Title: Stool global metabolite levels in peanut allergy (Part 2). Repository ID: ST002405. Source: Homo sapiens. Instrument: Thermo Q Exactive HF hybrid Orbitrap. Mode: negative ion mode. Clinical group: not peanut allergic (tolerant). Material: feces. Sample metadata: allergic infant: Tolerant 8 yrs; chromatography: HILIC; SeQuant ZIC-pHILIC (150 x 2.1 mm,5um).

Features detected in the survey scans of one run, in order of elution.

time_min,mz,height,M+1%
3.57,200.093,1.3e5,-
3.57,319.129,1.3e5,-
3.57,327.135,1.3e5,-
3.57,183.138,1.3e5,-
3.57,295.609,1.3e5,-
3.57,351.217,1.2e5,-
3.57,365.233,1.2e5,-
3.57,271.191,1.2e5,-
3.57,348.159,1.1e5,-
3.57,609.329,1.1e5,-
3.57,197.118,1.1e5,-
3.57,283.118,1.1e5,-
3.57,401.240,1.1e5,-
3.57,421.259,1.1e5,-
3.57,190.092,1.1e5,-
3.57,271.155,1.1e5,-
3.57,265.145,1.0e5,-
3.57,466.291,1.0e5,-
3.57,203.002,1.0e5,-
3.57,253.120,9.8e4,-
3.57,503.338,9.5e4,-
3.57,301.137,9.5e4,-
3.57,241.108,9.4e4,-
3.57,423.275,9.2e4,-
3.57,253.144,8.9e4,-
3.57,210.126,8.6e4,-
3.57,247.155,8.5e4,-
3.57,329.160,8.2e4,-
3.57,397.245,7.9e4,-
3.57,135.044,7.7e4,-
3.57,279.123,7.6e4,-
3.57,257.159,7.3e4,-
3.57,320.156,6.9e4,-
3.57,69.005,6.4e4,-
3.57,371.117,5.7e4,-
3.57,605.297,4.1e4,-
3.57,261.161,3.9e4,-
3.60,345.134,2.5e5,18
3.60,251.129,2.1e5,-
3.60,244.065,1.5e5,-
